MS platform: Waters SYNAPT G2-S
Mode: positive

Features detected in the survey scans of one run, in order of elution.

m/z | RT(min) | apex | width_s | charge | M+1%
185.890 | 9.80 | 3.6e2 | 49 | - | -
151.098 | 9.80 | 3.4e2 | 92 | - | -
509.198 | 9.80 | 3.4e2 | 28 | - | -
420.885 | 9.80 | 2.9e2 | 89 | - | -
242.847 | 9.80 | 2.6e2 | 45 | - | -
505.166 | 9.80 | 2.5e2 | 79 | - | -
195.113 | 9.80 | 2.3e2 | 28 | - | -
200.863 | 9.86 | 1.8e3 | 56 | - | -
383.277 | 9.86 | 1.2e3 | 16 | - | -
405.173 | 9.86 | 1.1e3 | 148 | 1 | 18
243.121 | 9.86 | 8.7e2 | 140 | - | -
353.267 | 9.86 | 8.4e2 | 28 | - | -
289.126 | 9.86 | 6.7e2 | 184 | - | -
609.362 | 9.86 | 6.6e2 | 13 | - | -
132.078 | 9.86 | 6.4e2 | 76 | - | -
250.178 | 9.86 | 6.2e2 | 25 | - | -
252.876 | 9.86 | 5.9e2 | 97 | - | -
300.788 | 9.86 | 5.6e2 | 43 | - | -
336.839 | 9.86 | 5.1e2 | 40 | - | -
195.123 | 9.86 | 4.3e2 | 101 | - | -
556.773 | 9.86 | 3.9e2 | 64 | - | -
181.095 | 9.86 | 2.2e2 | 36 | - | -
199.181 | 9.94 | 1.4e3 | 124 | - | -
226.159 | 9.94 | 9.2e2 | 124 | - | -
176.119 | 9.94 | 7.8e2 | 96 | - | -
239.089 | 9.94 | 5.7e2 | 80 | - | -
157.084 | 9.94 | 4.3e2 | 191 | - | -
258.822 | 9.94 | 4.0e2 | 60 | - | -
488.781 | 9.94 | 3.2e2 | 40 | - | -
121.040 | 9.94 | 2.8e2 | 28 | - | -
273.095 | 10.00 | 2.4e3 | 248 | - | -
152.119 | 10.00 | 7.6e2 | 123 | - | -
332.331 | 10.00 | 6.2e2 | 116 | - | -
384.749 | 10.00 | 5.0e2 | 36 | - | -
593.215 | 10.00 | 3.3e2 | 56 | - | -
257.100 | 10.00 | 2.8e2 | 28 | - | -
301.076 | 10.05 | 1.4e3 | 127 | - | -
257.136 | 10.05 | 1.2e3 | 248 | - | -
179.064 | 10.05 | 1.2e3 | 63 | - | -
125.072 | 10.05 | 7.4e2 | 104 | - | -
207.109 | 10.05 | 6.6e2 | 60 | - | -
352.813 | 10.05 | 5.2e2 | 31 | - | -
350.262 | 10.05 | 4.7e2 | 56 | - | -
274.172 | 10.05 | 4.4e2 | 68 | - | -
206.876 | 10.05 | 3.9e2 | 51 | - | -
494.807 | 10.05 | 3.7e2 | 64 | - | -
182.192 | 10.05 | 3.4e2 | 28 | - | -
175.099 | 10.05 | 3.3e2 | 20 | - | -
631.273 | 10.05 | 2.3e2 | 23 | - | -
382.316 | 10.13 | 7.7e2 | 112 | - | -
164.119 | 10.13 | 6.2e2 | 112 | - | -
377.209 | 10.13 | 5.1e2 | 36 | - | -
216.126 | 10.13 | 4.3e2 | 25 | - | -
284.825 | 10.13 | 4.3e2 | 56 | - | -
313.237 | 10.13 | 3.4e2 | 68 | - | -
100.077 | 10.13 | 3.0e2 | 112 | - | -
342.863 | 10.13 | 2.6e2 | 36 | - | -
404.826 | 10.13 | 2.5e2 | 48 | - | -
204.113 | 10.13 | 2.4e2 | 28 | - | -
245.100 | 10.19 | 9.4e2 | 211 | - | -
333.152 | 10.19 | 6.0e2 | 41 | - | -
145.106 | 10.19 | 5.6e2 | 76 | - | -
187.093 | 10.19 | 5.0e2 | 31 | - | -
289.155 | 10.19 | 3.7e2 | 33 | - | -
180.113 | 10.19 | 3.6e2 | 100 | - | -
313.162 | 10.19 | 3.4e2 | 36 | - | -
165.049 | 10.19 | 2.4e2 | 105 | - | -
126.093 | 10.19 | 2.3e2 | 31 | - | -
152.064 | 10.19 | 2.0e2 | 28 | - | -
317.121 | 10.27 | 2.7e3 | 243 | 1 | 23
261.131 | 10.27 | 9.2e2 | 124 | - | -
336.837 | 10.27 | 5.5e2 | 92 | - | -
178.134 | 10.27 | 4.9e2 | 236 | - | -
148.113 | 10.27 | 4.3e2 | 140 | - | -
352.897 | 10.27 | 4.0e2 | 64 | - | -
165.102 | 10.27 | 3.9e2 | 124 | - | -
274.097 | 10.27 | 3.9e2 | 112 | - | -
199.095 | 10.27 | 3.7e2 | 64 | - | -
192.138 | 10.27 | 3.0e2 | 36 | - | -
127.087 | 10.27 | 2.8e2 | 123 | - | -
241.178 | 10.27 | 2.4e2 | 21 | - | -
681.269 | 10.27 | 2.0e2 | 31 | - | -
178.159 | 10.27 | 1.9e2 | 56 | - | -
383.313 | 10.33 | 2.3e3 | 16 | - | -
339.286 | 10.33 | 1.2e3 | 20 | - | -
427.339 | 10.33 | 9.4e2 | 13 | - | -
310.914 | 10.33 | 5.5e2 | 69 | - | -
329.229 | 10.33 | 3.5e2 | 96 | - | -
221.164 | 10.33 | 3.0e2 | 68 | - | -
120.082 | 10.33 | 2.9e2 | 36 | - | -
206.887 | 10.33 | 2.6e2 | 48 | - | -
251.124 | 10.33 | 2.3e2 | 59 | - | -
273.167 | 10.41 | 1.8e3 | 243 | - | -
271.188 | 10.41 | 9.8e2 | 80 | - | -
271.151 | 10.41 | 6.8e2 | 99 | - | -
167.118 | 10.41 | 5.3e2 | 59 | - | -
194.129 | 10.41 | 4.5e2 | 92 | - | -
181.110 | 10.41 | 4.0e2 | 28 | - | -
277.104 | 10.41 | 3.8e2 | 52 | - | -
377.177 | 10.41 | 3.1e2 | 92 | - | -
540.799 | 10.41 | 3.0e2 | 48 | - | -
414.214 | 10.41 | 2.8e2 | 64 | - | -
520.817 | 10.41 | 2.2e2 | 36 | - | -
192.111 | 10.41 | 2.0e2 | 28 | - | -
338.284 | 10.46 | 8.5e2 | 15 | - | -
207.111 | 10.46 | 6.6e2 | 147 | - | -
188.119 | 10.46 | 4.1e2 | 61 | - | -
504.843 | 10.46 | 3.7e2 | 25 | - | -
305.157 | 10.46 | 3.7e2 | 112 | - | -
262.179 | 10.46 | 3.6e2 | 64 | - | -
161.107 | 10.46 | 3.1e2 | 79 | - | -
164.144 | 10.46 | 2.9e2 | 156 | - | -
343.172 | 10.46 | 2.6e2 | 25 | - | -
177.139 | 10.46 | 2.1e2 | 36 | - | -
227.159 | 10.46 | 2.0e2 | 20 | - | -
524.359 | 10.52 | 1.3e3 | 15 | - | -
245.138 | 10.52 | 5.0e2 | 72 | - | -
240.003 | 10.52 | 4.3e2 | 143 | - | -
401.142 | 10.52 | 4.0e2 | 20 | - | -
566.888 | 10.52 | 3.5e2 | 63 | - | -
126.079 | 10.52 | 3.0e2 | 36 | - | -
698.772 | 10.52 | 2.6e2 | 31 | - | -
640.821 | 10.52 | 2.2e2 | 39 | - | -
621.271 | 10.52 | 2.0e2 | 52 | - | -
409.271 | 10.60 | 2.2e3 | 13 | - | -
164.082 | 10.60 | 4.1e2 | 44 | - | -
495.310 | 10.60 | 3.7e2 | 24 | - | -
164.093 | 10.60 | 2.5e2 | 41 | - | -
454.828 | 10.60 | 2.4e2 | 52 | - | -
126.087 | 10.60 | 2.3e2 | 44 | - | -
151.123 | 10.66 | 5.8e2 | 48 | - | -
234.895 | 10.66 | 4.8e2 | 103 | - | -
398.240 | 10.66 | 2.9e2 | 99 | - | -
245.133 | 10.66 | 2.7e2 | 28 | - | -
259.094 | 10.66 | 2.6e2 | 48 | - | -
138.092 | 10.66 | 2.6e2 | 49 | - | -
125.108 | 10.73 | 1.9e3 | 240 | - | -
331.208 | 10.73 | 6.3e2 | 145 | - | -
218.108 | 10.73 | 5.3e2 | 132 | - | -
337.238 | 10.73 | 3.2e2 | 96 | - | -
553.224 | 10.73 | 1.8e2 | 95 | - | -
362.926 | 10.79 | 1.4e3 | 87 | - | -
347.133 | 10.79 | 5.0e2 | 44 | - | -
464.860 | 10.79 | 3.9e2 | 48 | - | -
244.924 | 10.79 | 3.8e2 | 127 | - | -
201.113 | 10.79 | 3.7e2 | 80 | - | -
750.788 | 10.79 | 3.6e2 | 36 | - | -
266.843 | 10.79 | 2.6e2 | 33 | - | -
359.203 | 10.79 | 2.4e2 | 41 | - | -
140.082 | 10.79 | 2.2e2 | 77 | - | -
638.215 | 10.87 | 2.8e3 | 12 | - | -
381.113 | 10.87 | 4.3e2 | 48 | - | -
302.078 | 10.87 | 4.2e2 | 48 | - | -
202.134 | 10.87 | 2.7e2 | 76 | - | -
164.107 | 10.87 | 2.4e2 | 56 | - | -
160.088 | 10.87 | 2.3e2 | 36 | - | -
653.288 | 10.87 | 2.2e2 | 33 | - | -
141.103 | 10.87 | 1.8e2 | 20 | - | -
681.271 | 10.93 | 3.1e2 | 48 | - | -
598.828 | 10.93 | 3.1e2 | 31 | - | -
245.115 | 10.93 | 3.1e2 | 39 | - | -
179.130 | 10.93 | 2.9e2 | 33 | - | -
395.239 | 10.93 | 2.7e2 | 69 | - | -
305.153 | 10.93 | 2.3e2 | 31 | - | -
189.053 | 10.93 | 2.3e2 | 44 | - | -
441.298 | 10.98 | 2.1e3 | 20 | 1 | 32
189.112 | 10.98 | 4.2e2 | 23 | - | -
498.901 | 10.98 | 4.1e2 | 59 | - | -
287.148 | 10.98 | 4.0e2 | 64 | - | -
356.192 | 10.98 | 2.9e2 | 75 | - | -
845.704 | 10.98 | 2.6e2 | 44 | - | -
208.145 | 10.98 | 2.4e2 | 75 | - | -
192.150 | 10.98 | 2.1e2 | 28 | - | -
382.319 | 11.06 | 6.6e2 | 28 | - | -
215.090 | 11.06 | 6.3e2 | 144 | - | -
221.162 | 11.06 | 4.0e2 | 36 | - | -
259.151 | 11.06 | 3.2e2 | 33 | - | -
577.245 | 11.06 | 3.0e2 | 79 | - | -
366.240 | 11.06 | 3.0e2 | 75 | - | -
172.153 | 11.06 | 2.2e2 | 56 | - | -
262.114 | 11.06 | 2.1e2 | 59 | - | -
243.928 | 11.06 | 2.0e2 | 43 | - | -
522.819 | 11.06 | 1.8e2 | 36 | - | -
494.812 | 11.12 | 5.6e2 | 33 | - | -
190.134 | 11.12 | 3.6e2 | 220 | - | -
786.819 | 11.12 | 3.4e2 | 20 | - | -
343.174 | 11.12 | 2.6e2 | 103 | - | -
299.183 | 11.12 | 2.2e2 | 41 | - | -
169.134 | 11.12 | 2.0e2 | 36 | - | -
269.138 | 11.12 | 2.0e2 | 49 | - | -
684.797 | 11.12 | 1.9e2 | 48 | - | -
734.817 | 11.20 | 7.5e2 | 16 | - | -
285.131 | 11.20 | 3.6e2 | 111 | - | -
313.162 | 11.20 | 3.4e2 | 39 | - | -
286.951 | 11.20 | 3.3e2 | 187 | - | -
350.268 | 11.20 | 3.1e2 | 44 | - | -
435.167 | 11.20 | 2.8e2 | 28 | - | -
241.176 | 11.20 | 2.8e2 | 44 | - | -
227.123 | 11.20 | 2.8e2 | 36 | - | -
204.114 | 11.20 | 2.8e2 | 41 | - | -
373.217 | 11.20 | 2.6e2 | 36 | - | -
588.811 | 11.20 | 2.4e2 | 31 | - | -
557.094 | 11.26 | 4.7e2 | 135 | - | -
347.129 | 11.26 | 4.2e2 | 33 | - | -
276.873 | 11.26 | 3.8e2 | 56 | - | -
593.222 | 11.26 | 3.1e2 | 59 | - | -
152.023 | 11.26 | 2.9e2 | 24 | - | -
656.797 | 11.26 | 2.5e2 | 77 | - | -
417.113 | 11.26 | 2.4e2 | 41 | - | -
207.127 | 11.26 | 1.9e2 | 68 | - | -
362.151 | 11.33 | 2.8e2 | 92 | - | -
302.079 | 11.33 | 2.6e2 | 83 | - | -
138.103 | 11.39 | 1.2e3 | 227 | - | -
137.108 | 11.39 | 1.1e3 | 215 | - | -
360.246 | 11.39 | 9.6e2 | 31 | - | -
218.111 | 11.39 | 5.7e2 | 36 | - | -
175.124 | 11.39 | 4.0e2 | 28 | - | -
639.258 | 11.39 | 2.6e2 | 36 | - | -
152.082 | 11.39 | 2.3e2 | 87 | - | -
178.098 | 11.39 | 2.2e2 | 51 | - | -
305.158 | 11.45 | 3.9e2 | 48 | - | -
229.106 | 11.45 | 3.6e2 | 64 | - | -
262.180 | 11.45 | 3.3e2 | 52 | - | -
181.109 | 11.45 | 2.9e2 | 44 | - | -
124.076 | 11.45 | 2.2e2 | 48 | - | -
241.106 | 11.45 | 2.2e2 | 67 | - | -
249.046 | 11.53 | 3.7e2 | 39 | - | -
792.766 | 11.53 | 2.6e2 | 52 | - | -
609.264 | 11.53 | 2.5e2 | 51 | - | -
130.159 | 11.53 | 1.6e2 | 36 | - | -
179.130 | 11.58 | 2.4e2 | 44 | - | -
247.168 | 11.58 | 2.1e2 | 56 | - | -
303.141 | 11.58 | 1.6e2 | 28 | - | -
123.092 | 11.66 | 1.6e3 | 235 | - | -
271.152 | 11.66 | 8.1e2 | 100 | - | -
301.162 | 11.66 | 6.3e2 | 143 | - | -
166.951 | 11.66 | 2.7e2 | 20 | - | -
617.246 | 11.66 | 2.4e2 | 83 | - | -
533.219 | 11.66 | 2.3e2 | 72 | - | -
752.783 | 11.66 | 2.2e2 | 41 | - | -
479.840 | 11.66 | 1.8e2 | 36 | - | -
126.092 | 11.66 | 1.7e2 | 52 | - | -
373.121 | 11.72 | 6.1e2 | 41 | - | -
485.303 | 11.72 | 3.7e2 | 23 | - | -
194.130 | 11.72 | 3.6e2 | 92 | - | -
259.095 | 11.72 | 2.9e2 | 39 | - | -
150.092 | 11.72 | 2.8e2 | 64 | - | -
245.115 | 11.72 | 2.7e2 | 103 | - | -
705.130 | 11.72 | 2.7e2 | 83 | - | -
255.979 | 11.72 | 2.3e2 | 23 | - | -
398.244 | 11.72 | 2.3e2 | 20 | - | -
543.223 | 11.72 | 1.7e2 | 24 | - | -
389.096 | 11.80 | 3.7e2 | 32 | - | -
352.898 | 11.80 | 3.2e2 | 68 | - | -
153.067 | 11.80 | 3.0e2 | 71 | - | -
361.244 | 11.80 | 2.1e2 | 41 | - | -
287.146 | 11.80 | 2.1e2 | 87 | - | -
165.048 | 11.80 | 1.8e2 | 28 | - | -
379.904 | 11.80 | 1.7e2 | 56 | - | -
193.145 | 11.80 | 1.6e2 | 39 | - | -
357.146 | 11.86 | 5.2e2 | 36 | - | -
168.139 | 11.86 | 2.4e2 | 39 | - | -
401.146 | 11.86 | 2.2e2 | 60 | - | -
363.105 | 11.86 | 2.0e2 | 67 | - | -
325.270 | 11.86 | 1.7e2 | 35 | - | -
834.741 | 11.91 | 5.6e2 | 107 | - | -
165.139 | 11.91 | 3.4e2 | 144 | - | -
378.125 | 11.91 | 3.0e2 | 64 | - | -
808.740 | 11.91 | 2.8e2 | 92 | - | -
425.135 | 11.91 | 2.0e2 | 31 | - | -
779.148 | 11.99 | 9.9e2 | 24 | 1 | 24
598.841 | 11.99 | 6.8e2 | 13 | - | -
244.927 | 11.99 | 4.8e2 | 47 | - | -
368.873 | 11.99 | 4.2e2 | 67 | - | -
414.214 | 11.99 | 2.4e2 | 51 | - | -
308.207 | 11.99 | 1.9e2 | 31 | - | -
582.862 | 12.05 | 6.9e2 | 128 | - | -
546.826 | 12.05 | 5.8e2 | 44 | - | -
382.316 | 12.05 | 5.8e2 | 103 | - | -
802.799 | 12.05 | 5.1e2 | 92 | - | -
221.164 | 12.05 | 4.3e2 | 64 | - | -
329.195 | 12.05 | 3.4e2 | 75 | - | -
353.211 | 12.05 | 3.3e2 | 36 | - | -
350.254 | 12.05 | 2.7e2 | 107 | - | -
621.273 | 12.05 | 2.4e2 | 31 | - | -
167.093 | 12.05 | 2.2e2 | 28 | - | -
395.878 | 12.05 | 2.1e2 | 80 | - | -
126.067 | 12.05 | 2.1e2 | 80 | - | -
289.068 | 12.13 | 6.9e2 | 182 | - | -
136.087 | 12.13 | 6.9e2 | 103 | - | -
350.262 | 12.13 | 3.5e2 | 56 | - | -
180.067 | 12.13 | 2.0e2 | 33 | - | -
205.132 | 12.13 | 2.0e2 | 33 | - | -
196.147 | 12.13 | 1.7e2 | 23 | - | -
808.732 | 12.13 | 1.7e2 | 28 | - | -
130.160 | 12.13 | 1.7e2 | 33 | - | -
262.114 | 12.13 | 1.7e2 | 47 | - | -
750.791 | 12.18 | 4.3e2 | 44 | - | -
631.116 | 12.18 | 3.4e2 | 31 | - | -
604.781 | 12.18 | 3.3e2 | 56 | - | -
104.071 | 12.18 | 2.7e2 | 87 | - | -
259.079 | 12.18 | 2.6e2 | 80 | - | -
181.118 | 12.18 | 2.5e2 | 115 | - | -
160.087 | 12.18 | 2.4e2 | 23 | - | -
152.023 | 12.18 | 2.3e2 | 47 | - | -
175.133 | 12.26 | 6.4e2 | 107 | - | -
153.103 | 12.26 | 4.4e2 | 28 | - | -
391.159 | 12.26 | 2.7e2 | 28 | - | -
470.807 | 12.26 | 2.1e2 | 24 | - | -
111.092 | 12.32 | 1.2e3 | 215 | - | -
180.114 | 12.32 | 4.9e2 | 126 | - | -
376.261 | 12.32 | 3.0e2 | 39 | - | -
202.133 | 12.32 | 3.0e2 | 33 | - | -
400.219 | 12.32 | 2.5e2 | 92 | - | -
192.150 | 12.32 | 2.5e2 | 36 | - | -
127.087 | 12.32 | 2.3e2 | 72 | - | -
164.106 | 12.32 | 2.3e2 | 20 | - | -
303.105 | 12.38 | 4.5e2 | 227 | - | -
352.102 | 12.38 | 4.2e2 | 87 | - | -
266.844 | 12.38 | 4.0e2 | 36 | - | -
149.108 | 12.38 | 3.7e2 | 64 | - | -
134.097 | 12.38 | 3.2e2 | 79 | - | -
250.870 | 12.38 | 3.1e2 | 39 | - | -
204.151 | 12.38 | 2.8e2 | 75 | - | -
207.097 | 12.38 | 2.7e2 | 52 | - | -
172.112 | 12.38 | 2.3e2 | 20 | - | -
714.745 | 12.38 | 2.3e2 | 48 | - | -
182.129 | 12.38 | 2.2e2 | 67 | - | -
310.916 | 12.45 | 6.4e2 | 33 | - | -
187.095 | 12.45 | 5.1e2 | 108 | - | -
719.521 | 12.45 | 4.9e2 | 20 | - | -
337.235 | 12.45 | 3.7e2 | 36 | - | -
155.119 | 12.45 | 3.3e2 | 56 | - | -
787.589 | 12.45 | 3.0e2 | 48 | - | -
461.141 | 12.45 | 2.8e2 | 98 | - | -
758.730 | 12.45 | 2.4e2 | 24 | - | -
683.802 | 12.45 | 2.2e2 | 28 | - | -
688.741 | 12.45 | 2.1e2 | 48 | - | -
421.147 | 12.51 | 8.6e2 | 171 | - | -
114.092 | 12.51 | 5.2e2 | 36 | - | -
356.192 | 12.51 | 2.6e2 | 28 | - | -
498.901 | 12.51 | 2.4e2 | 39 | - | -
259.093 | 12.51 | 2.2e2 | 16 | - | -
368.425 | 12.51 | 2.1e2 | 83 | - | -
100.077 | 12.51 | 2.0e2 | 56 | - | -
216.150 | 12.51 | 1.9e2 | 21 | - | -
192.912 | 12.51 | 1.9e2 | 44 | - | -
162.103 | 12.59 | 1.0e3 | 67 | - | -
150.103 | 12.59 | 8.2e2 | 227 | - | -
230.248 | 12.59 | 7.6e2 | 235 | - | -
761.570 | 12.59 | 7.2e2 | 21 | 1 | 46
354.285 | 12.59 | 6.4e2 | 72 | - | -
317.048 | 12.59 | 3.1e2 | 31 | - | -
357.146 | 12.59 | 2.7e2 | 28 | - | -
305.100 | 12.59 | 2.2e2 | 64 | - | -
151.087 | 12.65 | 5.4e2 | 115 | - | -
215.090 | 12.65 | 5.0e2 | 48 | - | -
430.388 | 12.65 | 3.8e2 | 52 | - | -
206.129 | 12.65 | 3.2e2 | 159 | - | -
725.301 | 12.65 | 3.0e2 | 33 | - | -
304.298 | 12.65 | 3.0e2 | 44 | - | -
536.792 | 12.65 | 3.0e2 | 28 | - | -
350.268 | 12.65 | 2.5e2 | 39 | - | -
126.067 | 12.65 | 1.9e2 | 33 | - | -
541.120 | 12.73 | 9.1e2 | 23 | - | -
549.193 | 12.73 | 4.0e2 | 84 | - | -
611.186 | 12.73 | 3.6e2 | 90 | - | -
163.124 | 12.73 | 3.2e2 | 100 | - | -
229.105 | 12.73 | 3.2e2 | 103 | - | -
461.138 | 12.73 | 2.5e2 | 20 | - | -
166.951 | 12.73 | 2.4e2 | 64 | - | -
178.159 | 12.73 | 2.4e2 | 36 | - | -
120.082 | 12.73 | 2.4e2 | 108 | - | -
192.140 | 12.73 | 2.1e2 | 48 | - | -
108.949 | 12.73 | 2.0e2 | 20 | - | -
533.222 | 12.73 | 1.7e2 | 16 | - | -
215.126 | 12.78 | 2.6e3 | 243 | - | -
233.078 | 12.78 | 7.4e2 | 235 | - | -
179.118 | 12.78 | 4.5e2 | 63 | - | -
318.127 | 12.78 | 4.0e2 | 33 | - | -
181.134 | 12.78 | 3.1e2 | 28 | - | -
402.817 | 12.78 | 2.8e2 | 36 | - | -
761.561 | 12.78 | 2.5e2 | 36 | - | -
132.078 | 12.78 | 2.5e2 | 44 | - | -
152.083 | 12.78 | 2.5e2 | 31 | - | -
271.115 | 12.78 | 2.4e2 | 64 | - | -
214.112 | 12.78 | 2.1e2 | 33 | - | -
437.206 | 12.78 | 2.0e2 | 20 | - | -
287.147 | 12.78 | 1.9e2 | 23 | - | -
249.146 | 12.78 | 1.7e2 | 24 | - | -
377.121 | 12.84 | 1.2e3 | 215 | - | -
255.120 | 12.84 | 6.4e2 | 44 | - | -
166.109 | 12.84 | 5.2e2 | 112 | - | -
218.108 | 12.84 | 4.9e2 | 90 | - | -
103.076 | 12.84 | 4.1e2 | 56 | - | -
153.114 | 12.84 | 3.9e2 | 103 | - | -
395.241 | 12.84 | 3.6e2 | 60 | - | -
681.272 | 12.84 | 3.3e2 | 87 | - | -
143.960 | 12.84 | 2.8e2 | 36 | - | -
257.100 | 12.84 | 2.4e2 | 28 | - | -
